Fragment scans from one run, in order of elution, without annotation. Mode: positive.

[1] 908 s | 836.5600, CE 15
major (above 25% of base peak): 221.0843	268.9950	281.0568	282.0479	283.0502	343.0200	355.0681	356.0656	357.0582	357.0700	358.0659	551.2953	588.6593	627.8041	757.7203	793.5363	798.0558	805.6831	808.7526	827.9946	830.5797	832.9501

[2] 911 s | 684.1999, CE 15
major (above 25% of base peak): 207.0329	221.0849	266.9988	281.0507	341.0168	342.0182	355.0697	429.0900
moderate (5-25%): 147.0663	149.0453	208.0324	222.0836	267.9992	282.0500	324.9840	325.9861	356.0705	357.0731	400.9866	429.0816	430.0880	684.2055

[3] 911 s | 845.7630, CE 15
major (above 25% of base peak): 120.0811	129.1023	243.0754	512.1979	689.1816	759.7779	770.1337	802.7986	803.0405	803.0624	803.0964	803.3266	803.5274	805.9224	821.5225	823.2347	825.7107	835.3054	839.9475	840.2010	843.8526	844.1459

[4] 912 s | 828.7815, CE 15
major (above 25% of base peak): 221.0843	266.9987	281.0515	341.0158	355.0691
moderate (5-25%): 110.0729	129.1022	147.0641	147.0697	207.0331	326.9657	355.0781	415.0350	429.0896	644.8577	698.1649	709.2156	772.8290	773.1062	776.4404	806.5237	823.9902

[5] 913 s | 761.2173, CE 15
major (above 25% of base peak): 147.0665	207.0332	281.0514	282.0514	283.0484	342.0184	343.0138
moderate (5-25%): 109.9574	209.0319	221.0846	223.0826	284.0441	328.9674	341.0147	344.0141	355.0709	415.0386	431.0837	506.1180	656.3673	758.6229	761.2187

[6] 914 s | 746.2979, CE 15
major (above 25% of base peak): 120.0824	129.1035	136.0719	226.1169	252.0107	576.5807	587.3563	624.1456	628.6021	629.1547	644.8381	679.6427	686.1622	686.5728	686.7773	703.3697	708.1464	708.9067	715.6100	732.3710	744.4028
moderate (5-25%): 538.3062

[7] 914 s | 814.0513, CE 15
major (above 25% of base peak): 120.0781	129.1039	226.1163	336.3835	644.3517	686.1545	686.1765	686.1879	686.3826	686.7834	724.5837	736.3601	747.3714	764.6547	764.7877	767.2203	769.9944	772.8004	773.1037	773.2355	793.5891	804.1609

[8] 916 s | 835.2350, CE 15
major (above 25% of base peak): 221.0838	222.0856	223.0834	266.9995	281.0508	282.0520	283.0477	355.0681	356.0674	356.0762	357.0670
moderate (5-25%): 147.0659	207.0311	267.9998	269.0005	283.0536	341.0163	342.0173	343.0138	358.0653	402.9840	835.2415

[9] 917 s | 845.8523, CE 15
major (above 25% of base peak): 129.1029	222.1252	487.2624	603.6832	633.3177	654.3684	682.6371	690.4204	694.3391	707.8980	737.7543	747.1750	764.4310	782.6358	795.0044	797.4839	801.1429	801.3652	823.4749	826.8718	828.6722	831.6531

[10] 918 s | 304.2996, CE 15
major (above 25% of base peak): 141.8683	212.2332	212.2396	304.2968
moderate (5-25%): 100.0463	109.8442	114.8557	136.0375	167.1414	180.2316	202.8527	213.2403	247.1492	250.9616	262.1760	266.0146	266.9954	272.1723	287.0339	288.2063	288.8682	290.1787

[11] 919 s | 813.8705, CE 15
major (above 25% of base peak): 129.1037	180.2141	199.1083	240.8949	266.9975	355.0696	463.5492	638.0754	720.4057	734.6566	760.9090	764.9577	771.6917	772.9388	773.2182	773.2336	773.3903	773.5279	783.0657	792.9375	795.1973	812.1555

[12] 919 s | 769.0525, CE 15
major (above 25% of base peak): 120.0793	129.0657	129.1046	187.1394	281.0548	433.2097	434.6843	488.3571	605.9682	628.6134	649.8592	654.3880	654.6029	700.3409	716.5018	719.5171	748.3973	749.4353	754.4734	758.5394	764.7241	766.7289

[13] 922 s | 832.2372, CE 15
major (above 25% of base peak): 221.0844	266.9990	281.0503	355.0693	356.0700
moderate (5-25%): 147.0659	207.0325	222.0849	267.9998	282.0516	283.0490	326.9659	341.0174	342.0166	357.0673	400.9841	415.0359	416.0372	429.0878	832.2377
minor (below 5%): 223.0832	343.0136

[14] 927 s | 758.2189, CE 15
major (above 25% of base peak): 221.0838	281.0505	341.0173
moderate (5-25%): 147.0659	149.0454	207.0323	266.9960	267.0032	282.0503	283.0481	326.9663	327.9652	342.0174	343.0162	355.0679	415.0361	416.0367	429.0835	429.0922	430.0871	503.1053	758.2192

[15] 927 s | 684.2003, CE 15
major (above 25% of base peak): 147.0654	207.0330	221.0842	266.9972	341.0176	342.0174	429.0888
moderate (5-25%): 208.0327	209.0284	222.0858	281.0497	282.0503	343.0132	355.0631	355.0704	356.0660	357.0679	400.9827	430.0840	431.0874	684.2075
minor (below 5%): 324.9842

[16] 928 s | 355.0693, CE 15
major (above 25% of base peak): 222.9372	250.9612	250.9732	252.9639	266.9978	267.9985	268.9785	268.9941
moderate (5-25%): 126.1286	127.0326	153.1028	178.9629	185.0962	229.1589	251.9711	252.9454	267.0070	268.0074	285.0171	324.9931	341.0159	341.2785

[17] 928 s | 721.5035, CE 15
major (above 25% of base peak): 111.0726	152.0086	232.0781	244.1279	278.1623	340.6700	341.0211	348.2104	407.6750	440.3349	445.2527	561.5397	579.7028	634.8024	649.4351	686.5958	701.2455	706.3383	711.3904	714.6559	718.8444	721.5120

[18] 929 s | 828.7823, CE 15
major (above 25% of base peak): 221.0843	281.0514	355.0690
moderate (5-25%): 147.0669	207.0282	207.0343	266.9985	324.9843	326.9614	341.0168	400.9829	415.0363	429.0869	503.1067
minor (below 5%): 147.0619	149.0472	326.9701	460.9439	565.6368	698.8694	721.5984	764.6708

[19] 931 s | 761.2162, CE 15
major (above 25% of base peak): 221.0843	281.0513	282.0518	283.0486	341.0179	342.0182
moderate (5-25%): 147.0653	148.0663	208.0336	209.0321	223.0814	282.0587	284.0467	326.9641	343.0127	343.0209	355.0692	357.0632	416.0352	429.0884	431.0857	505.1060

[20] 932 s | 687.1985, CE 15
major (above 25% of base peak): 124.0220	147.0662	158.9596	207.0288	207.0341	221.0837	223.0859	267.9982	268.9958	341.0173	342.0218	343.0144	355.0734	356.0679	357.0677	431.0876	432.0870
moderate (5-25%): 148.0658	223.0794	341.0089	401.9887	566.5386

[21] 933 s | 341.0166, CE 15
major (above 25% of base peak): 240.2314	241.2424	244.1589	324.9854	326.9658
moderate (5-25%): 154.0517	171.0020	171.9931	176.1447	186.2247	226.9266	237.8478	241.2332	250.1205	250.9662	254.2547	271.1517	295.9440	296.2994	296.9153	325.9872	327.9659

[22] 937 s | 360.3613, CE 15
major (above 25% of base peak): 268.2944	268.3012	328.9650	360.3624
moderate (5-25%): 105.0733	133.0673	199.1351	215.1046	217.1100	217.1196	221.1680	238.0852	256.2250	269.3000	299.9163	324.9853	325.9910	326.9784	327.9624	327.9712	331.1511	343.0178

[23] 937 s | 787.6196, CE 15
major (above 25% of base peak): 781.7811	787.6302
moderate (5-25%): 125.0707	184.0696	184.0752	285.1375	339.8024	341.1503	404.1503	404.9812	459.2071	489.3481	495.4400	527.1573	530.3006	559.4896	597.6618	687.3874	705.8806	714.5896	761.6199	771.5992

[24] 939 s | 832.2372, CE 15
major (above 25% of base peak): 221.0843	266.9987	281.0511	341.0172	355.0694	356.0698
moderate (5-25%): 147.0663	207.0333	222.0841	267.9991	282.0521	326.9653	342.0153	357.0661	400.9833	406.0262	415.0365	416.0330	429.0877	832.2357
minor (below 5%): 283.0472	343.0140

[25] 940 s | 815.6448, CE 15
major (above 25% of base peak): 117.9146	185.9931	302.8755	815.6331	815.6544
moderate (5-25%): 121.1016	184.0719	266.9967	309.1679	311.2538	355.0688	407.1621	429.0976	519.4388	547.4585	547.4691	547.4784	554.5325	590.9521	681.2838	754.6610	758.3698

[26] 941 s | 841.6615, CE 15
major (above 25% of base peak): 841.6553
moderate (5-25%): 117.0203	226.2173	337.2755	446.3147	450.4162	471.2306	561.4416	576.5163	627.3336	696.6480	716.1779	719.4335	748.4052	772.5765	805.6546	814.6274	814.6656	815.7020	817.6955	818.2557	819.3496

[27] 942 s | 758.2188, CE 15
major (above 25% of base peak): 147.0665	221.0851	281.0508	282.0522	341.0183
moderate (5-25%): 207.0329	267.0010	283.0478	326.9661	342.0185	343.0140	355.0691	356.0686	415.0303	415.0400	429.0890	430.0880	503.0998	503.1098	504.1072	758.2186
minor (below 5%): 505.1052

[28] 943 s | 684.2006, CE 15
major (above 25% of base peak): 207.0322	221.0843	266.9988	341.0169	342.0186	355.0698	429.0876
moderate (5-25%): 147.0664	149.0453	208.0321	222.0817	281.0503	324.9814	324.9904	325.9857	343.0155	357.0651	400.9844	430.0886	431.0821	431.0914	684.2032

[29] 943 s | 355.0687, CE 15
major (above 25% of base peak): 250.9645	250.9724	266.9989	267.9976	341.0186	355.0678
moderate (5-25%): 178.9659	222.9357	223.9369	242.8923	251.9663	252.9527	252.9650	268.9940	269.0028	285.0094	286.0078	324.9860	325.9833	326.9619	326.9712	339.1893

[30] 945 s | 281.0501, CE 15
major (above 25% of base peak): 191.0013	202.0501	248.9881	250.9679	266.0185	281.0503
moderate (5-25%): 178.9673	188.9878	201.0453	202.0556	205.0144	205.0200	207.0303	247.0063	249.9921	250.9845	251.1174	263.2133	265.0234	266.9972	267.0157	268.9723

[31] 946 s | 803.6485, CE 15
major (above 25% of base peak): 549.4899	803.6462
moderate (5-25%): 220.2093	237.1560	249.1246	284.2633	311.2541	313.2722	521.4596	521.4697	533.4510	535.4716	535.4828	537.4875	549.4772	561.4748	563.5079	628.6414	632.5827	751.0572	801.6454	801.7035

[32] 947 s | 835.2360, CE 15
major (above 25% of base peak): 147.0663	221.0855	281.0516	282.0523	283.0480	341.0166	355.0707	356.0699	357.0695
moderate (5-25%): 207.0324	220.9820	222.0842	223.0843	266.9959	268.9998	284.0463	358.0641	359.0663	417.0325	537.4816	563.5017	835.2408

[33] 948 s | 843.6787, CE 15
major (above 25% of base peak): 575.5018	822.4346	843.6721	843.6854
moderate (5-25%): 133.1014	191.1771	210.1055	221.0867	222.0864	228.2061	335.2642	409.2861	486.4896	521.4505	549.4847	549.4987	566.5280	573.4918	599.5054	619.7443	621.4376	753.5602

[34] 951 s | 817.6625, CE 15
major (above 25% of base peak): 547.4645	549.4760	549.4891	817.6529	817.6675
moderate (5-25%): 137.1305	221.0854	237.2225	311.2615	369.8545	490.5068	521.4517	547.4738	548.4777	561.4877	563.5009	573.4775	575.5074	577.5191	592.7744	733.3732	773.4124

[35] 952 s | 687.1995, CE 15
major (above 25% of base peak): 207.0311	221.0825	222.0844	223.0837	266.9981	268.9942	283.0471	341.0174	342.0176	343.0119	343.0217	344.0138	357.0670	430.0876	431.0870	432.0809
moderate (5-25%): 147.0642	281.0477	282.0556	355.0686	356.0754	687.2094

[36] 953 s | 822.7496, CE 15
major (above 25% of base peak): 523.4680	549.4841	550.4872	551.4905	551.5047	577.5168
moderate (5-25%): 219.2153	313.2693	313.2795	522.4634	524.4685	535.4696	536.4688	537.4890	552.4996	552.5114	563.4969	564.5096	565.5209	568.0490	578.5294	580.5435

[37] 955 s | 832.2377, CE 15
major (above 25% of base peak): 221.0847	266.9990	281.0509	341.0172	355.0691	356.0699
moderate (5-25%): 147.0659	207.0326	222.0863	267.9964	282.0518	283.0464	326.9661	342.0186	357.0664	400.9849	415.0366	429.0870	832.2311
minor (below 5%): 223.0799	343.0129	416.0313

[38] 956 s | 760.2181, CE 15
major (above 25% of base peak): 147.0663	207.0330	221.0847	281.0506	282.0512	283.0492	341.0175	342.0164	343.0143
moderate (5-25%): 148.0679	222.0856	266.9980	326.9653	327.9666	342.0243	343.0208	355.0689	356.0740	417.0316	429.0879	504.1102	505.1021

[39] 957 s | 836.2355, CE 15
major (above 25% of base peak): 147.0654	221.0876	223.0835	266.9998	268.9922	281.0522	282.0498	283.0495	284.0476	356.0679	357.0692	358.0678	537.4876	549.4826	551.5045	552.5078	563.4935	563.5079	564.5092	565.5161	566.5126	577.5245

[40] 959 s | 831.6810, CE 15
major (above 25% of base peak): 221.0844	266.9990	281.0506	341.0178	355.0693	356.0702
moderate (5-25%): 147.0664	207.0318	222.0855	268.0004	282.0520	326.9651	342.0201	357.0667	400.9828	415.0349	429.0862	805.4380	831.6798
minor (below 5%): 343.0166	401.9860	503.1033

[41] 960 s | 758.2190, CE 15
major (above 25% of base peak): 147.0659	221.0843	281.0506	282.0518	341.0176
moderate (5-25%): 149.0460	207.0328	222.0842	265.0196	266.9997	283.0493	326.9646	327.9662	342.0197	355.0692	415.0358	415.0429	416.0371	429.0883	503.1057	758.2209
minor (below 5%): 342.0125

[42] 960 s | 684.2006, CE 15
major (above 25% of base peak): 207.0322	221.0840	266.9988	341.0170	342.0167	355.0692	429.0882
moderate (5-25%): 147.0657	208.0316	222.0843	267.9978	281.0498	324.9825	324.9890	343.0153	356.0687	356.0760	357.0669	400.9837	430.0885	431.0854	684.1989

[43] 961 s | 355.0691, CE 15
major (above 25% of base peak): 195.1410	250.9657	267.0004	268.0015	272.9286
moderate (5-25%): 178.9643	190.8189	194.9439	206.9968	248.9908	251.9620	251.9725	252.9643	267.9942	269.0005	285.0057	296.3024	324.9882	326.9679	339.1861	341.0150	341.0447

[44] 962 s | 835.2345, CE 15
major (above 25% of base peak): 147.0651	207.0316	221.0827	222.0843	267.0006	281.0501	282.0506	283.0480	355.0677	356.0723	357.0637	357.0713	537.4916	563.5086	565.5210
moderate (5-25%): 221.0883	223.0811	268.9993	341.0206	549.4854	563.4952	835.2371

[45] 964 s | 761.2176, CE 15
major (above 25% of base peak): 147.0659	221.0822	281.0500	282.0513	283.0493	341.0139	342.0179	343.0133
moderate (5-25%): 207.0306	207.0370	208.0336	209.0323	222.0799	223.0837	284.0469	328.9604	344.0175	355.0687	417.0353	430.0872	431.0818	761.2164

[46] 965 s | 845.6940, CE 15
major (above 25% of base peak): 575.4979	577.5159	845.6935
moderate (5-25%): 339.2894	549.4797	549.4893	551.4972	575.5141	576.4990
minor (below 5%): 121.1006	135.1199	163.1477	313.2705	313.2782	445.1192	547.4735	551.5117	603.5243	619.1837	756.1870	801.8979	831.7354

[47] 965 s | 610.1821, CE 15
major (above 25% of base peak): 221.0847	266.9985	267.9991	281.0504	355.0688	356.0701	357.0667	400.9844
moderate (5-25%): 147.0660	207.0311	265.0189	269.0014	282.0475	282.0549	283.0468	283.2625	326.9657	327.9667	401.9856	402.9870	415.0349	610.1890

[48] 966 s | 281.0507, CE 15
major (above 25% of base peak): 202.0516	248.9876	250.9675	265.0203	267.0006
moderate (5-25%): 163.9759	176.9891	178.9631	190.9963	191.0038	192.0043	201.0467	203.0517	205.0192	222.9318	223.0914	249.9881	250.9870	251.9656	252.9443	266.0149	281.0481

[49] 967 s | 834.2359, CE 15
major (above 25% of base peak): 147.0668	207.0323	221.0853	266.9991	281.0510	282.0518	283.0473	341.0169	355.0643	355.0712	356.0701	357.0685	563.5004
moderate (5-25%): 221.0801	268.9961	342.0195	358.0710	415.0359	430.0874	537.4825	565.5129	834.2420

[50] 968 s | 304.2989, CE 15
major (above 25% of base peak): 212.2381	213.2418	250.9673	262.1825	267.0007	304.2957	304.3015
moderate (5-25%): 109.1031	128.8592	161.0851	178.9621	196.9786	204.1346	216.1001	224.9303	248.9885	262.1762	265.0141	272.1588	277.8730	289.2253	290.1708

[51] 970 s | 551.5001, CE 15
major (above 25% of base peak): 299.3547	551.4955	551.5048
moderate (5-25%): 111.1220	123.1172	137.1344	241.2454	278.8349	298.3514	298.8296	299.3475	319.9384	357.0731	365.2864	375.4252	383.1356	416.8108	421.3734	439.1939	526.4623	536.3571	540.8916

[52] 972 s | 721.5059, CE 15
major (above 25% of base peak): 124.0780	209.0930	272.1864	277.2714	281.8912	378.8901	395.9108	416.2704	417.3452	466.3860	467.3826	473.3427	552.1538	567.9998	570.9096	580.5269	662.6215	664.5854	694.6082	695.5626	721.5001	721.5129

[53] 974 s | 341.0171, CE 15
major (above 25% of base peak): 240.2305	324.9870	326.9629
moderate (5-25%): 120.0769	179.0866	197.1550	226.2175	237.1040	241.2375	242.7935	245.1605	250.9639	266.2834	296.2990	296.9143	296.9199	297.2976	298.9124	299.2484	315.9250	326.9467	326.9739

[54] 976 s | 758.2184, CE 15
major (above 25% of base peak): 147.0659	221.0842	281.0510	282.0513	341.0174
moderate (5-25%): 149.0448	207.0329	222.0856	266.9991	283.0465	324.9853	326.9654	342.0170	343.0125	355.0695	356.0700	415.0363	429.0876	430.0903	503.1066	504.1046	758.2165

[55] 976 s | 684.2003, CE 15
major (above 25% of base peak): 147.0662	207.0317	221.0847	266.9982	281.0508	341.0173	342.0181	355.0694	429.0873
moderate (5-25%): 208.0332	222.0849	324.9851	343.0150	356.0707	357.0644	400.9837	430.0877	431.0856	684.2017
minor (below 5%): 148.0664	149.0452	282.0471

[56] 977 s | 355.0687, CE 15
major (above 25% of base peak): 250.9681	266.9981	267.9982	326.9650
moderate (5-25%): 178.9673	197.1571	222.9366	226.0169	252.9664	268.9881	269.0016	324.9855	341.0140	355.0711
minor (below 5%): 154.0737	228.1814	240.1890	255.9499	326.9878	327.9948	339.1859	341.0235

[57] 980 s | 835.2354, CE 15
major (above 25% of base peak): 221.0852	266.9985	281.0515	282.0518	283.0523	343.0169	355.0691	356.0696	357.0670
moderate (5-25%): 147.0663	207.0332	222.0868	223.0797	267.9995	281.0450	282.0579	341.0180	342.0170	358.0646	402.9829	564.5049	835.2430

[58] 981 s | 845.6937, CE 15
major (above 25% of base peak): 845.6881
moderate (5-25%): 221.0892	228.8117	282.2800	349.2169	355.0726	357.3249	359.0648	412.7822	457.2512	549.4767	549.4908	551.4888	551.5016	560.4402	563.4876	563.5065	575.5012	577.5088	589.5233	604.5375	838.1468

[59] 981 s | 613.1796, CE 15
major (above 25% of base peak): 147.0659	195.9246	221.0818	266.9971	267.0044	268.9971	281.0517	283.0536	355.0661	356.0689	357.0676	358.0735
moderate (5-25%): 222.0847	223.0786	223.0858	267.9977	282.0527	283.0440	358.0602	386.9502	428.3163	539.2075

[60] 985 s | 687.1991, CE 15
major (above 25% of base peak): 147.0660	207.0328	209.0289	221.0830	223.0812	341.0180	342.0179	343.0151	344.0145	357.0676	430.0901	431.0867	432.0880
moderate (5-25%): 268.0019	268.9939	281.0485	283.0516	326.9843	355.0670	356.0680	429.0833	429.0938

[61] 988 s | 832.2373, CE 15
major (above 25% of base peak): 221.0845	266.9991	281.0504	341.0169	355.0694	356.0704
moderate (5-25%): 147.0665	207.0320	222.0879	282.0509	283.0455	326.9641	342.0191	357.0631	357.0715	400.9880	415.0357	429.0887	832.2377
minor (below 5%): 149.0452	400.9781	416.0356

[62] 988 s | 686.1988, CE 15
major (above 25% of base peak): 147.0660	207.0325	221.0845	266.9986	267.9985	281.0522	341.0176	342.0183	343.0129	343.0207	355.0691	356.0684	357.0669	429.0878	430.0926	431.0833	686.1965
moderate (5-25%): 208.0341	222.0881	282.0560	430.0808	432.0883

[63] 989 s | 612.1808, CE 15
major (above 25% of base peak): 147.0641	147.0688	208.0324	221.0854	222.0814	266.9936	266.9997	267.9985	268.9966	281.0469	282.0511	283.0433	283.0525	328.9601	355.0674	356.0682	356.0770	357.0676	358.0591	401.9876	402.9818
moderate (5-25%): 329.9662

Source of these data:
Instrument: Waters SYNAPT G2-S
